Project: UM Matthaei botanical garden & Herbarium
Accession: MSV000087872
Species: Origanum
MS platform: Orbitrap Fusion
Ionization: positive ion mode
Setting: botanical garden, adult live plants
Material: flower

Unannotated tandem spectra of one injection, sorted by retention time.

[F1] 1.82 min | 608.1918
     mass        RA
 104.0708        45
 134.0325       206
 266.0745      1000
 365.1052       633

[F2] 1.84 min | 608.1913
     mass        RA
  64.0474        41
  82.9141        52
  93.8894        42
 134.0324       163
 152.1517        46
 160.9397        62
 266.0744       931
 332.2949        63
 335.4106        80
 365.1051      1000
 372.0231        51

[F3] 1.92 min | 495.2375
     mass        RA
  60.0816       169
 136.0618        80
 149.0594        49
 153.0546        32
 195.0652       270
 254.1385      1000

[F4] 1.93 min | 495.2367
     mass        RA
  60.0815       158
  64.9710        28
  85.8867        25
  93.0554        30
 136.0616       104
 195.0648       317
 201.0117        29
 246.2236        31
 254.1385      1000
 354.8992        41
 443.5417        38
 475.1374        39

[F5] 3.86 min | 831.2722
     mass        RA
  82.9225        33
 141.1108        27
 207.9065        27
 281.0457       185
 299.0575       366
 335.3197        59
 335.3566        85
 335.4106        31
 383.0761        34
 442.0948        76
 443.0992      1000
 527.8667        36
 746.3007        46

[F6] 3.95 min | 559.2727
     mass        RA
  70.8779        47
  82.9183        64
  83.1173        54
 111.9878        51
 151.9700        56
 335.2907       104
 335.3285       212
 510.4893        62
 559.2691      1000

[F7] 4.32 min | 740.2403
     mass        RA
 107.0495      1000
 231.0660       131
 232.2145        21
 257.0442        63
 275.0544       306
 335.2570        40
 335.2927        60
 521.5737        21
 549.2859        21

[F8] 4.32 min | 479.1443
     mass        RA
 143.0008        23
 158.9967        39
 177.0061        22
 201.0075        23
 219.0172       131
 237.0276       100
 301.0956       962
 303.0494       128
 313.1335        26
 315.0352        23
 317.0627        23
 319.1060      1000
 342.1211        45
 370.2318        21
 397.1167       125
 415.1276        46
 433.1377       895
 451.1471       233
 479.1438       359

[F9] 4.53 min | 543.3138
     mass        RA
  78.9764        40
  82.9208        51
  93.9610        49
  98.9998        43
 105.0081        38
 213.0243        46
 271.9133        44
 277.1767        69
 289.0529       120
 318.1184        51
 335.2591        65
 335.2923        81
 361.0704        53
 365.2654       233
 543.3137      1000

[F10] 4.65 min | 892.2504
     mass        RA
 123.0442      1000
 213.0540        31
 231.0652       208
 257.0437        81
 275.0548       565
 397.0927        91

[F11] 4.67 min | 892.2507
     mass        RA
 123.0442      1000
 213.0545        52
 231.0649       226
 257.0448        89
 275.0547       629
 397.0926        68

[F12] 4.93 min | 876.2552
     mass        RA
 123.0442      1000
 213.0546        43
 231.0648       210
 257.0438        83
 275.0548       622
 335.3303        25
 397.0907        79
